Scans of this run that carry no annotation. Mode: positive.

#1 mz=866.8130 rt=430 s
mz	848.360	847.419	722.358	721.344	720.401	575.256	574.218	414.112	413.117	412.110	395.103	394.098
intensity	3.4	2.0	7.4	17.5	51.7	3.0	7.5	2.3	26.6	100.0	2.8	10.2

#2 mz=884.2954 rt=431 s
mz	867.386	866.265	865.358	864.568	864.371	864.042	863.756	852.292	849.312	848.453	846.337	824.393	823.206	736.289	591.255	562.247	555.148	553.210	527.991	523.040	510.057	508.967	507.961	507.081	505.204	482.017	438.998	430.020	429.048	428.143	427.894	423.025	411.107	398.032	396.183	320.870
intensity	62.3	64.6	100.0	39.1	53.7	13.0	17.7	13.5	31.6	16.9	20.6	21.5	22.1	14.1	40.7	13.3	18.4	26.5	13.8	16.7	12.8	24.0	13.1	15.8	13.5	13.0	24.5	18.8	74.3	12.9	15.3	19.2	19.5	24.9	13.2	17.7

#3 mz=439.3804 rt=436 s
mz	422.051	421.029	404.018	403.061	384.997	375.088	367.099	345.018	294.032	293.054	290.988	286.019	284.990	284.003	283.014	276.016	274.976	268.011	267.021	266.011	265.002	263.046	255.087	254.937	249.034	246.988	241.022	239.016	238.060	237.022	226.984	224.953	223.010	212.994	193.174	185.000
intensity	13.1	53.9	8.5	27.6	10.1	3.4	2.9	6.1	7.2	7.0	4.3	12.1	77.2	54.1	23.0	2.7	3.1	16.6	100.0	5.0	24.6	2.8	2.9	4.6	3.9	5.8	9.0	6.1	3.2	4.7	5.3	4.0	3.7	3.2	3.0	4.5

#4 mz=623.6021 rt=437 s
mz	608.991	607.264	606.910	605.122	604.309	588.111	569.311	569.085	562.116	551.412	503.212	500.081	487.115	461.107	443.976	443.025	436.959	422.272	412.960	406.991	400.082	398.989	398.021	373.741	365.992	343.057	323.022	308.897	304.959	289.051	277.907	276.928	275.147	245.075	204.020	202.913
intensity	4.1	5.5	6.3	8.6	3.3	3.6	3.5	5.1	4.1	5.9	9.1	3.0	2.9	5.4	26.4	100.0	2.9	3.9	4.1	5.6	9.5	13.9	2.9	7.3	5.1	3.6	2.8	3.7	2.7	7.8	6.6	4.2	5.2	6.6	3.0	91.3

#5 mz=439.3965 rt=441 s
mz	422.089	421.069	420.853	420.055	419.159	403.998	402.897	394.022	368.241	364.927	363.146	356.956	353.256	350.053	344.841	338.954	338.053	304.053	298.897	285.941	284.949	284.004	282.953	278.991	268.022	266.918	265.079	263.835	238.965	214.928	209.079	184.988	173.058	165.084	164.022	146.116
intensity	53.7	72.8	36.3	22.0	36.8	19.3	45.2	28.4	22.3	21.8	36.8	38.6	23.3	24.2	20.9	34.7	39.6	25.9	31.3	30.3	92.2	96.2	88.4	30.3	33.8	100.0	24.5	21.5	23.4	28.5	20.2	41.3	54.5	19.5	22.9	35.8

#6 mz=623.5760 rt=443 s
mz	606.264	605.271	604.173	589.161	588.391	579.303	564.960	563.109	559.179	535.368	533.178	493.132	463.928	461.066	457.959	457.053	444.142	443.928	443.109	428.037	424.897	417.053	412.959	411.991	402.147	399.089	391.804	391.084	372.773	358.990	323.960	314.897	290.115	272.022	221.178	202.879
intensity	31.8	27.1	31.7	19.1	17.9	22.8	9.8	12.4	13.9	9.0	12.5	32.8	8.4	7.7	23.4	8.0	7.9	12.9	100.0	20.3	10.2	10.2	10.5	9.3	26.8	19.4	17.1	8.7	16.7	9.8	13.7	10.8	19.0	25.2	7.8	24.2

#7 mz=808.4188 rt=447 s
mz	792.325	791.351	790.369	789.533	789.296	788.370	772.281	760.289	746.350	731.412	706.114	704.314	701.291	686.373	497.809	477.084	453.787	432.996	431.970	430.992	429.959	415.988	415.030	413.975	412.974	400.959	400.019	387.047	382.915	373.059	368.923	360.098	359.074	354.957	331.061	300.076
intensity	9.4	59.8	100.0	4.3	17.8	14.8	11.3	4.1	3.8	4.1	4.2	3.5	3.4	4.0	3.4	4.9	2.9	7.7	28.8	13.3	5.6	3.2	18.2	7.4	13.3	12.3	3.2	3.2	2.8	2.9	4.6	12.8	7.2	4.9	2.8	3.6

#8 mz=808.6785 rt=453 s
mz	792.308	791.347	790.375	789.340	788.456	774.405	773.329	765.334	764.367	748.365	747.344	746.376	734.372	728.342	721.402	720.448	703.394	702.359	659.277	636.217	635.336	617.266	432.993	432.014	430.975	430.009	414.978	413.975	389.025	388.072	387.006	371.042	369.030	360.140	357.080	315.089
intensity	11.7	63.3	76.4	6.8	5.5	4.6	13.6	5.6	22.6	4.7	17.4	67.0	5.0	5.5	5.5	14.8	12.6	17.6	5.1	6.5	17.0	6.5	26.4	100.0	26.1	4.8	6.8	11.7	13.3	9.3	21.9	7.0	11.4	6.4	7.9	11.2

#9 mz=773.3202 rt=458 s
mz	398.990	398.003	381.063	380.052
intensity	16.4	100.0	2.0	10.7

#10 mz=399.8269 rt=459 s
mz	382.034	380.984	380.010	357.081	356.153
intensity	13.8	23.7	100.0	2.1	4.8

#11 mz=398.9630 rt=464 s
mz	383.053	382.038	381.152	380.976	379.980	371.240	356.052	292.958
intensity	2.5	35.4	9.5	25.5	100.0	4.1	26.7	2.6

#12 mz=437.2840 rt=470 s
mz	420.959	420.149	419.022	403.147	400.967	398.991	392.990	361.053	339.147	303.888	303.066	302.875	290.941	285.036	283.990	282.987	281.865	281.056	280.866	279.147	270.990	268.895	264.897	252.937	243.115	240.959	237.024	234.053	230.084	228.959	224.959	223.084	198.896	180.022	170.928	137.022
intensity	41.5	39.8	18.5	10.2	29.6	63.8	23.9	20.2	34.6	55.0	99.6	81.4	28.1	26.2	17.7	36.8	28.8	21.4	11.1	27.2	18.3	7.2	12.4	33.5	21.0	19.8	100.0	41.2	11.6	10.2	34.7	45.5	9.4	29.1	26.8	21.0

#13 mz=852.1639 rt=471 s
mz	850.487	835.432	834.366	833.625	833.327	832.412	817.343	816.419	807.354	791.417	789.117	720.283	708.387	707.599	707.368	706.403	696.180	561.273	539.960	531.287	482.162	474.933	438.995	437.994	436.970	433.026	423.491	406.053	399.112	398.138	396.986	396.030	395.001	394.021	380.152	332.036
intensity	17.9	13.3	16.8	2.8	13.9	23.0	4.3	3.3	2.8	3.4	2.7	8.3	5.0	3.8	35.8	75.4	2.7	2.9	2.7	3.0	3.4	2.9	5.8	24.6	100.0	3.5	2.7	3.3	5.1	24.8	3.0	5.5	6.6	5.4	4.7	3.1

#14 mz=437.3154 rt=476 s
mz	418.904	418.210	406.988	400.916	384.114	375.089	346.928	346.116	344.959	339.991	336.989	303.016	302.842	295.022	290.835	282.867	282.022	280.964	279.018	275.085	269.053	267.053	266.035	264.994	262.866	252.928	244.928	241.020	226.928	223.084	208.022	198.928	193.021	181.084	147.123	142.990
intensity	53.2	62.6	16.8	48.9	14.1	78.9	26.1	53.6	23.8	72.4	19.4	46.0	27.0	30.5	17.3	26.1	37.2	100.0	58.6	22.2	40.3	18.7	65.9	63.9	44.1	18.2	45.2	13.5	37.0	19.1	34.4	28.7	20.6	21.2	23.5	35.3

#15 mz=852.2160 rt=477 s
mz	850.461	835.365	834.449	833.395	832.437	832.173	819.403	817.069	816.312	815.436	814.287	773.437	753.231	708.548	708.420	707.455	706.401	694.085	560.236	542.094	540.040	524.002	523.224	499.118	477.107	476.089	474.938	438.001	436.940	399.177	398.804	398.134	379.967	350.023	334.942	333.192
intensity	20.7	15.2	16.9	29.1	14.1	6.5	4.5	4.7	8.8	6.4	3.8	8.5	5.0	3.7	14.1	38.7	100.0	3.9	5.6	3.8	9.8	4.5	3.8	3.8	9.5	4.5	5.6	14.7	50.2	9.4	5.5	26.0	4.4	5.0	13.3	6.8

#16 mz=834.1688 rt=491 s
mz	832.431	817.359	816.383	815.534	815.307	814.386	800.307	797.905	786.188	771.356	770.273	760.261	712.586	571.022	570.009	569.413	555.052	553.030	537.087	533.985	495.086	491.998	476.936	473.890	467.070	466.158	465.041	453.069	439.990	390.085	387.156	345.021	319.159	318.121	300.126	282.143
intensity	3.4	9.0	11.6	11.7	3.6	26.6	5.9	5.4	5.3	4.4	3.4	5.7	4.2	4.5	5.0	6.3	4.1	3.7	4.2	4.1	3.4	14.1	7.2	4.8	8.0	4.5	20.4	7.8	4.9	10.8	5.9	4.1	18.8	100.0	3.5	5.3

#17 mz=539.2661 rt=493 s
mz	531.209	523.066	522.259	522.050	521.136	520.102	519.064	517.082	503.093	494.084	482.010	481.044	480.093	478.982	477.082	476.090	475.163	468.990	460.022	459.064	443.042	440.967	421.960	404.053	382.933	380.870	367.971	367.000	366.031	357.037	350.045	349.867	348.997	335.100	305.928	241.991
intensity	2.1	2.5	5.2	31.6	100.0	11.3	34.5	9.4	5.9	4.7	19.1	63.2	3.3	5.5	13.3	5.6	4.6	2.4	3.1	7.0	2.5	5.5	2.7	2.5	2.9	8.0	4.8	24.5	5.0	18.7	2.1	2.8	8.5	12.4	2.8	4.4

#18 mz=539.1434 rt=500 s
mz	523.303	522.097	521.019	520.065	519.248	519.095	509.275	508.179	503.115	481.249	480.892	478.178	477.152	476.932	461.990	460.021	459.034	452.115	443.203	440.928	426.928	425.991	403.897	394.022	393.209	383.100	380.959	378.937	366.959	357.147	351.084	333.990	322.928	296.022	271.054	174.991
intensity	13.5	85.8	76.3	43.6	20.8	100.0	15.0	13.8	11.3	42.7	36.8	17.5	21.0	32.0	12.8	56.8	79.0	11.6	19.0	8.6	11.2	21.3	12.1	20.4	7.6	13.8	11.7	33.9	10.3	11.0	37.2	15.4	18.4	35.3	14.4	20.5

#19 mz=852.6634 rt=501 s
mz	850.539	836.355	835.321	834.347	833.950	833.519	833.289	817.291	816.262	815.281	806.412	791.428	728.196	708.376	707.454	706.382	574.279	570.334	509.195	498.974	483.110	482.071	481.179	480.000	479.064	469.258	468.133	433.115	427.778	399.093	398.143	396.918	396.128	394.968	393.032	366.091
intensity	100.0	4.9	11.3	27.6	6.8	9.8	9.4	5.4	5.0	5.3	6.7	4.5	6.2	21.3	50.7	62.0	4.5	5.1	4.8	4.4	5.2	5.3	5.1	16.3	57.8	6.9	5.9	4.5	5.6	8.9	29.4	11.5	5.2	4.6	4.9	4.5

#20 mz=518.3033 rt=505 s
mz	501.238	501.055	500.129	499.292	469.053	421.928	409.147	349.210	258.959	185.055	183.934
intensity	4.4	19.6	100.0	2.6	3.0	2.1	3.7	2.5	4.4	2.2	28.1

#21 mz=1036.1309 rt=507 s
mz	1019.446	1018.537	1017.525	1016.660	1016.444	1000.427	999.491	999.222	983.421	976.334	975.401	974.527	946.575	905.398	855.172	755.420	741.150	622.180	592.151	582.141	551.121	539.155	538.157	537.072	536.180	530.133	522.142	521.118	520.056	519.161	518.160	517.147	503.130	501.071	500.156	481.041
intensity	15.8	33.8	45.8	9.2	59.0	20.3	7.7	7.6	11.1	29.9	16.8	15.1	9.5	9.7	10.5	15.2	8.0	12.3	11.4	12.2	8.0	14.9	26.2	100.0	15.9	8.6	15.2	84.2	9.9	15.4	55.6	9.8	21.2	8.1	15.3	8.1

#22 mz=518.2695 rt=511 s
mz	501.864	501.334	501.196	500.930	500.191	499.438	499.264	499.012	498.348	498.108	489.039	488.084	480.124	470.989	464.989	462.022	458.896	452.085	445.241	442.021	441.158	440.972	440.741	439.961	410.990	391.084	388.865	282.834	184.027
intensity	3.0	8.6	9.2	19.9	100.0	2.1	3.9	6.1	23.5	34.5	3.8	6.4	10.3	4.1	4.9	17.8	2.2	18.9	14.4	4.3	3.6	9.3	20.8	15.0	5.3	5.6	2.5	6.0	15.5

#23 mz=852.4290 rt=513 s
mz	850.512	836.397	835.614	835.348	834.433	833.407	832.441	815.388	814.465	795.482	794.408	791.521	729.315	724.376	721.241	708.597	708.369	707.391	706.408	694.305	588.130	560.294	536.988	536.030	497.109	479.155	465.144	437.995	436.998	435.210	425.092	411.055	410.101	399.120	398.155	380.093
intensity	93.9	6.3	6.6	10.8	23.5	21.5	12.1	5.1	4.0	9.0	3.7	4.8	4.1	5.1	3.9	6.6	6.8	48.9	100.0	5.5	6.8	4.3	4.6	3.4	3.9	6.4	10.5	3.5	31.3	3.9	4.0	3.9	4.5	8.6	19.6	4.8

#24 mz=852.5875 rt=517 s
mz	850.465	838.505	836.436	835.412	834.408	833.545	833.343	832.582	816.547	815.459	815.148	808.368	807.434	791.527	764.392	753.336	737.116	736.432	718.210	708.392	707.431	706.338	568.335	535.954	465.101	437.081	411.906	409.097	408.902	405.018	399.180	398.092	396.164	363.069	319.022	315.997
intensity	36.0	4.4	5.8	27.9	25.5	11.6	15.4	9.3	7.5	15.8	7.7	6.8	4.7	4.7	4.3	4.8	4.3	5.5	5.7	10.8	38.8	100.0	4.5	6.6	20.6	4.6	5.8	10.2	8.2	5.8	4.2	24.4	4.3	4.9	4.6	4.6

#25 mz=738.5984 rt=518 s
mz	736.431	722.405	722.151	721.314	720.476	719.538	719.319	707.365	702.022	701.394	647.270	593.210	577.417	576.420	569.992	563.262	560.433	559.352	558.457	497.128	484.022	478.022	473.897	462.147	443.041	396.140	393.085	355.991	353.995	300.139	296.885	294.937	277.128	276.115	259.866	258.986
intensity	6.3	24.9	5.5	57.5	28.5	5.2	31.3	5.3	5.9	7.9	5.5	5.5	7.3	33.1	7.3	7.1	35.6	36.0	100.0	9.2	6.7	6.6	7.5	5.4	7.1	5.8	6.4	7.1	5.4	10.1	7.8	5.4	12.8	35.8	5.8	14.4

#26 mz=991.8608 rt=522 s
mz	552.090	518.191	497.178	496.236	479.181	478.204
intensity	3.0	4.1	24.1	100.0	13.4	58.5

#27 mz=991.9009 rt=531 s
mz	497.196	496.202	479.200	478.229
intensity	25.3	100.0	8.9	47.4

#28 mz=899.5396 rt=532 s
mz	897.590	882.877	882.475	881.370	880.469	879.632	862.406	846.489	838.116	816.242	812.372	801.397	722.553	658.109	644.022	626.274	608.336	602.181	588.117	587.259	498.182	496.260	478.120	475.053	472.132	468.068	465.008	461.143	457.091	440.067	426.080	408.996	401.959	360.116	310.992	283.022
intensity	100.0	8.0	59.0	29.2	51.1	33.6	18.2	8.6	8.3	9.2	8.9	9.7	8.6	7.9	11.6	8.5	7.8	11.9	9.0	11.4	9.1	11.6	9.3	10.6	11.7	9.3	10.0	11.1	13.5	10.4	10.9	8.0	13.3	9.7	8.9	8.1

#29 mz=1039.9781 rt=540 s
mz	1023.408	1022.524	1022.325	1021.528	1020.528	1019.349	1002.500	978.564	960.441	927.585	773.086	762.995	703.116	679.383	643.112	623.351	612.286	610.471	598.248	597.217	596.200	595.252	579.064	534.252	522.015	521.175	520.236	519.654	517.993	503.177	502.712	502.168	465.120	417.179	394.926	377.083
intensity	3.7	12.1	10.0	11.3	17.0	5.1	6.5	3.9	3.6	4.5	4.4	4.9	3.7	3.5	4.0	20.9	4.7	3.6	14.1	29.9	5.0	17.2	4.4	13.5	4.5	33.9	100.0	3.7	4.3	17.8	4.6	54.6	5.4	4.7	3.6	4.3

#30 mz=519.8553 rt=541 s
mz	503.186	502.195	500.203	484.116	461.166	388.116	183.988
intensity	32.7	100.0	5.0	2.0	2.6	2.0	29.8

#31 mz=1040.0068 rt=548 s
mz	1023.522	1022.666	1022.331	1021.433	1020.855	1020.446	1004.625	1003.628	1003.302	1002.498	1002.100	978.676	977.069	969.515	959.291	957.584	950.118	919.616	918.223	724.331	686.263	653.335	636.270	614.084	613.303	598.252	597.171	596.157	595.211	593.189	580.140	521.178	520.247	502.153	465.228	397.064
intensity	14.2	21.4	18.8	24.3	19.6	60.2	31.1	16.2	10.6	15.0	15.4	12.5	13.3	13.8	11.2	11.2	10.3	14.4	18.9	12.9	11.6	12.5	11.9	10.2	14.1	27.1	61.7	34.1	18.6	13.7	15.8	37.4	100.0	16.4	12.1	13.5

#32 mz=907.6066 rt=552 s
mz	905.629	905.368	890.532	889.746	889.497	889.150	888.834	888.370	887.444	872.416	871.283	870.435	855.442	827.397	823.533	818.419	817.398	789.180	724.303	632.084	622.303	544.303	531.097	498.183	496.119	483.201	482.080	481.103	480.111	467.135	466.083	465.120	463.009	435.102	409.115	391.011
intensity	7.4	3.1	9.7	2.2	14.6	2.6	5.7	7.9	2.7	2.9	3.5	6.4	2.6	2.3	2.2	4.9	3.7	2.2	4.1	2.5	2.7	2.4	2.7	9.9	4.6	5.4	4.4	4.9	3.8	6.5	27.8	100.0	6.8	4.0	2.2	2.9

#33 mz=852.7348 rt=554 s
mz	836.600	836.379	835.294	834.992	834.412	833.494	833.187	818.618	817.389	816.303	794.366	760.897	747.512	738.336	709.415	708.379	707.399	706.389	672.960	583.210	560.192	557.179	556.125	555.141	554.164	498.191	496.035	480.293	479.123	465.100	423.108	418.210	406.973	399.166	398.097	381.058
intensity	8.6	10.4	11.6	7.5	22.5	9.8	8.9	6.1	4.3	4.9	4.6	4.3	4.6	5.5	10.0	17.8	55.7	100.0	5.1	4.8	8.2	4.9	12.7	7.6	6.7	12.3	4.5	11.1	6.0	13.4	4.6	4.4	4.2	17.0	13.9	6.4

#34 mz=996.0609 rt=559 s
mz	978.520	977.463	976.544	520.174	500.195	499.241	498.228	481.193	480.213
intensity	3.0	2.1	2.5	3.4	2.0	25.4	100.0	13.3	58.1

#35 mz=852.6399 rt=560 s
mz	850.622	850.396	836.445	835.454	835.214	834.477	833.737	833.431	832.486	817.304	816.434	815.401	797.385	708.451	707.388	706.380	697.403	685.397	678.166	557.122	539.219	498.326	497.161	490.019	465.059	442.924	425.038	411.133	410.040	409.183	407.106	399.152	398.131	393.029	341.141	269.005
intensity	8.6	19.1	30.0	28.2	9.8	55.8	10.0	46.9	14.0	13.1	20.3	25.5	15.9	21.3	100.0	87.2	10.3	12.8	10.2	10.3	8.5	8.4	8.4	8.9	25.5	12.5	8.8	8.7	20.9	28.6	11.9	19.2	31.3	18.1	9.9	9.0

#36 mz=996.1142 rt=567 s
mz	500.177	499.209	498.224	481.236	480.242
intensity	2.3	33.7	100.0	14.0	47.5

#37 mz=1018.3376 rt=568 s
mz	522.229	521.185	520.234	504.231	498.270	480.241	461.119	434.073	433.089	417.133
intensity	14.5	28.0	100.0	4.6	2.4	2.1	4.3	11.4	35.9	5.4

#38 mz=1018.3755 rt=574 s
mz	1016.643	1001.410	1000.554	999.606	999.414	998.742	998.542	982.581	981.347	980.576	973.547	972.735	972.459	971.614	956.465	955.586	939.365	890.456	889.503	884.457	848.572	804.463	797.389	656.147	577.052	545.138	542.053	522.308	514.125	498.292	496.181	480.291	480.076	461.946	461.147	298.295
intensity	34.2	39.5	87.8	52.1	100.0	18.0	52.0	32.7	25.1	18.0	20.5	17.0	17.4	23.9	16.5	20.7	20.2	26.5	22.9	16.1	18.7	15.9	16.6	18.4	25.3	22.0	16.1	34.3	22.7	48.2	29.2	22.1	17.5	16.5	17.0	23.8

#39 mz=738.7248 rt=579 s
mz	722.365	721.379	720.843	720.487	720.292	719.300	703.505	702.300	683.386	661.327	594.251	584.368	583.522	577.373	576.352	561.508	560.434	559.453	558.412	555.334	546.148	543.178	513.160	497.149	481.185	447.281	436.209	396.163	327.943	298.198	295.059	294.026	285.960	277.053	276.113	259.073
intensity	17.4	25.7	5.1	11.6	16.2	5.8	5.5	5.5	5.1	6.5	5.3	6.5	5.1	7.9	50.2	10.1	22.2	40.8	100.0	6.9	5.6	5.7	7.1	5.5	5.5	7.1	8.8	18.6	7.1	30.1	6.3	5.1	6.3	7.0	47.2	20.5

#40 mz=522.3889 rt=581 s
mz	506.182	505.151	504.171	426.929	335.865	335.084	183.974
intensity	2.4	22.7	100.0	2.8	2.2	2.8	25.0

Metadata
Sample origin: Fungi
Mass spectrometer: amaZon X
Preparation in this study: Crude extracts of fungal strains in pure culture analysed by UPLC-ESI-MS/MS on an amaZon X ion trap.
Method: UPLC-ESI-MS/MS, amaZon X
Material: crude extract of pure fungal culture
Setting: root endosphere isolate
Project: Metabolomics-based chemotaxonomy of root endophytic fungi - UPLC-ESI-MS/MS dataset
